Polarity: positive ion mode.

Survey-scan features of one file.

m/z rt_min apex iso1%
416.870 0.70 2.3e2 36
432.847 0.70 1.5e2 -
111.008 0.73 4.8e2 -
414.872 0.73 2.5e2 -
686.796 0.73 1.8e2 61
426.890 0.73 1.5e2 -
198.927 0.74 1.5e3 -
109.998 0.74 1.0e3 -
556.844 0.74 3.2e2 51
400.893 0.74 1.9e2 -
110.315 0.74 1.8e2 -
458.840 0.74 1.7e3 24
588.798 0.74 8.9e2 31
125.980 0.74 8.5e2 -
442.865 0.74 8.1e2 37
572.822 0.74 7.7e2 42
328.887 0.74 7.5e2 22
112.004 0.74 5.1e2 -
702.775 0.74 3.3e2 -
239.961 0.74 3.0e2 -
718.753 0.74 2.8e2 -
398.893 0.74 2.7e2 -
312.911 0.74 2.5e2 -
688.785 0.74 2.0e2 57
704.774 0.74 1.8e2 -
462.838 0.74 1.7e2 -
114.987 0.74 1.6e2 -
528.849 0.74 1.5e2 -
110.260 0.74 1.5e2 -
654.802 0.74 1.4e2 -
576.813 0.74 1.4e2 -
214.905 0.75 1.6e3 -
474.819 0.75 1.2e3 11
344.863 0.75 1.0e3 8
182.955 0.75 9.1e2 -
223.982 0.75 7.8e2 -
200.932 0.75 5.3e2 -
199.936 0.75 4.9e2 -
604.778 0.75 3.9e2 -
184.956 0.75 3.6e2 17
183.959 0.75 3.4e2 -
225.981 0.75 3.0e2 22
224.986 0.75 2.8e2 -
128.017 0.75 2.5e2 -
216.945 0.75 2.4e2 -
151.033 0.75 2.3e2 -
592.800 0.75 1.5e2 33
202.966 0.75 1.5e2 -
478.816 0.75 1.5e2 -
606.806 0.75 1.4e2 -
218.908 0.75 1.4e2 -
200.968 0.76 2.6e2 -
146.162 0.77 2.7e2 -
450.815 0.79 4.6e2 -
236.899 0.79 2.8e2 -
518.797 0.79 2.4e2 -
366.854 0.79 2.0e2 -
550.749 0.80 8.6e2 -
322.856 0.80 6.7e2 -
338.834 0.80 6.1e2 -
534.774 0.80 4.7e2 -
321.860 0.80 3.6e2 -
552.752 0.80 3.0e2 -
122.920 0.80 1.0e3 -
674.678 0.80 1.7e2 -
574.741 0.80 1.5e2 -
139.911 0.83 1.2e3 -
341.808 0.83 5.9e2 -
606.694 0.83 4.8e2 -
644.656 0.83 4.7e2 -
442.757 0.83 4.5e2 -
543.708 0.83 4.3e2 -
707.643 0.83 3.5e2 -
608.691 0.83 2.4e2 -
808.600 0.83 2.4e2 -
691.668 0.83 2.0e2 -
545.708 0.83 1.9e2 -
792.623 0.83 1.8e2 -
848.568 0.83 1.4e2 -
130.045 0.84 4.4e2 -
505.743 0.84 3.8e2 -
147.072 0.84 3.1e2 -
404.794 0.84 2.7e2 -
104.099 0.85 8.7e2 -
105.108 0.85 1.6e2 -
148.056 0.85 3.8e2 -
219.020 0.86 2.1e2 -
455.104 0.88 5.3e2 19
353.074 0.89 4.6e2 8
323.065 0.90 1.4e2 -
383.067 0.91 4.6e2 -
365.093 0.91 2.1e2 -
543.118 0.92 7.3e2 24
499.945 0.92 2.4e2 -
513.954 0.93 1.0e3 20
263.008 0.93 2.6e2 12
346.038 0.94 1.8e2 -
308.080 0.96 9.6e2 16
177.037 0.96 1.7e2 -
118.083 0.96 1.6e2 -
